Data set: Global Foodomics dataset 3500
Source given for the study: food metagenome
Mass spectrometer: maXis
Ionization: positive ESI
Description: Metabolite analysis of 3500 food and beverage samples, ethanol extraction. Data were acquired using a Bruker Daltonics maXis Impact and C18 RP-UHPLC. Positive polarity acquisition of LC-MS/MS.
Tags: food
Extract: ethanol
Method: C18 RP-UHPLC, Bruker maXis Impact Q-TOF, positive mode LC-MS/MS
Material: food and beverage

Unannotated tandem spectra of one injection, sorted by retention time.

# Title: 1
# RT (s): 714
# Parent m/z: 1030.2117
#Mass,Intensity
1030.210,999
1026.204,903
1026.704,629
1028.699,382
309.278,293
1027.204,227
1027.698,222
1025.691,121
1028.199,90
310.284,83

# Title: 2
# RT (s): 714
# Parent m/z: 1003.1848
#Mass,Intensity
1003.185,999
1001.186,238
1000.182,204
1000.680,192
999.686,131
309.278,89
255.230,43
310.285,32
283.264,32
999.191,30

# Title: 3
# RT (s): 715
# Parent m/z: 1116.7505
#Mass,Intensity
1116.751,999
309.278,235
1113.251,192
1113.753,165
1114.249,100
1112.752,89
1082.234,75
1082.729,62
1081.729,54
310.281,47

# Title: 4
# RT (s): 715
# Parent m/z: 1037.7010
#Mass,Intensity
1037.703,999
309.278,249
1034.206,223
1034.699,184
1035.202,120
1033.702,87
1035.706,82
310.280,46
1002.689,44
1003.183,36

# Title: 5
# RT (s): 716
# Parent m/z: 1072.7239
#Mass,Intensity
1069.223,999
1069.726,716
1072.725,474
1068.722,440
1070.227,359
309.278,289
1070.729,166
310.281,67
1038.711,47
1039.208,40

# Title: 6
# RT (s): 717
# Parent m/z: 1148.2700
#Mass,Intensity
1148.268,999
1117.758,494
1118.261,429
1117.251,345
1116.752,319
1118.764,193
309.277,171
1146.750,135
1119.269,98
1081.732,94

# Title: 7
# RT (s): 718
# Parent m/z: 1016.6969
#Mass,Intensity
1016.697,999
309.278,190
1012.691,156
1013.189,113
1013.693,104
1014.697,93
255.232,64
310.278,51
1014.205,49
307.262,31

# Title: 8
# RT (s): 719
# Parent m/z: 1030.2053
#Mass,Intensity
1030.206,999
1026.204,651
1026.706,530
309.277,290
1028.697,209
1027.204,177
1027.705,147
1025.698,144
1028.201,115
281.247,90

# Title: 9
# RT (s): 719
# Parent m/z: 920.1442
#Mass,Intensity
920.139,999
918.639,283
918.124,163
309.280,120
917.631,110

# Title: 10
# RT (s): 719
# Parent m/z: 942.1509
#Mass,Intensity
942.157,999
940.649,195
940.143,115
309.280,107
939.642,92
938.623,36
905.624,25
265.255,22
310.281,22

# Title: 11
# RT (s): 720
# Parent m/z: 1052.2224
#Mass,Intensity
1052.222,999
1048.216,152
309.278,152
1050.711,148
1048.715,111
1049.216,65
1049.720,37
310.282,33
1047.718,26
1016.696,24

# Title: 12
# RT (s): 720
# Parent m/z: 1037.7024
#Mass,Intensity
1037.706,999
1034.199,196
309.278,192
1034.703,110
1033.705,101
1002.683,60
310.283,56
1003.685,56
1035.208,51
1003.189,48

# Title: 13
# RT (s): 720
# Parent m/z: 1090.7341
#Mass,Intensity
1090.737,999
309.278,727
1060.224,232
1059.714,230
1060.719,172
1061.229,170
1088.244,156
310.282,151
1087.739,147
1087.248,103

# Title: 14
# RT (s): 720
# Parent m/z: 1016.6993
#Mass,Intensity
1016.698,999
309.277,202
1012.690,169
1013.190,132
1013.690,94
1015.199,80
1014.697,75
1014.183,74
283.262,39
981.178,35

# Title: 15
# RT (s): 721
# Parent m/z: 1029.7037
#Mass,Intensity
1025.701,999
1026.203,870
1029.708,839
1026.704,387
309.278,282
1025.198,176
1027.207,154
1028.185,94
1027.700,83
310.282,78

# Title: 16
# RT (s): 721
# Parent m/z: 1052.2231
#Mass,Intensity
1052.223,999
1048.216,169
1050.712,165
309.279,155
1048.716,101
1049.219,62
1047.713,41
1049.722,39
310.282,38
1050.207,22

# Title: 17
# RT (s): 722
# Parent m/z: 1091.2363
#Mass,Intensity
1091.237,999
309.279,896
1060.718,218
310.282,201
1060.212,191
1059.713,187
1089.727,165
1061.231,160
1087.742,144
1088.747,121

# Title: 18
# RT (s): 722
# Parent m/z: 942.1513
#Mass,Intensity
942.157,999
940.648,177
939.644,144
940.139,125
309.281,98
808.488,44
310.283,42
938.655,30
908.642,28

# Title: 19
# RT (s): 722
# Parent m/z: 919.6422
#Mass,Intensity
919.637,999
918.132,210
917.624,136
309.275,103
916.652,47
853.562,39
916.148,39
885.113,36

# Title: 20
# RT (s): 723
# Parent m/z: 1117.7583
#Mass,Intensity
1117.756,999
309.278,96
1082.232,37
1082.734,30
1081.727,30
310.283,26
1113.750,24
1114.257,23
1083.235,23
1114.760,17

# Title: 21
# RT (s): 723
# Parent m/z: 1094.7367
#Mass,Intensity
1094.739,999
1091.235,289
309.278,234
1091.738,218
1090.732,126
1092.236,116
1060.722,84
1059.716,78
1060.219,70
310.283,60

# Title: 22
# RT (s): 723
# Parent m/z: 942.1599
#Mass,Intensity
942.158,999
940.643,154
939.643,150
309.280,66
940.144,65
938.640,33

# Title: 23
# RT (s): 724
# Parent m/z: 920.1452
#Mass,Intensity
920.140,999
918.627,175
917.626,115
918.125,100
309.279,72
916.628,36
917.153,35

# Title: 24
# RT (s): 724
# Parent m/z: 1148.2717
#Mass,Intensity
1148.268,999
1117.757,752
1117.255,590
1118.260,462
1116.748,458
1118.763,324
309.278,247
1119.268,189
1082.230,164
1146.748,159

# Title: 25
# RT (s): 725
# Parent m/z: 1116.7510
#Mass,Intensity
1116.750,999
309.278,204
1113.250,106
1113.757,89
1081.725,65
1082.228,59
1082.737,56
1112.755,48
1083.232,42
310.281,40

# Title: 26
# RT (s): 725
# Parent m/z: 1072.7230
#Mass,Intensity
1072.724,999
1069.224,754
1069.727,525
1068.722,315
309.278,300
1070.227,297
1070.730,113
1037.704,76
1038.711,75
1038.209,69

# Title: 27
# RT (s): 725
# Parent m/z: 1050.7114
#Mass,Intensity
1047.210,999
1047.712,701
1046.710,465
1048.216,372
1050.714,310
309.278,167
1048.714,143
310.282,35
1016.181,33
1016.696,22

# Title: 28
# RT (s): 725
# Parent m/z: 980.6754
#Mass,Intensity
980.673,999
978.673,360
979.170,317
978.174,242
977.673,188
309.278,108
977.179,67
976.656,53
978.952,38
255.231,34

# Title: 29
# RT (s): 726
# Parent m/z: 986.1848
#Mass,Intensity
986.181,999
982.176,375
982.678,329
309.274,254
984.668,238
983.662,219
984.171,179
983.181,100

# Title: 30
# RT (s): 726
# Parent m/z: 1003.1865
#Mass,Intensity
1003.184,999
1001.181,127
1000.690,126
309.278,104
1000.186,101
999.685,101
255.232,27
283.265,27
310.281,22
999.174,18
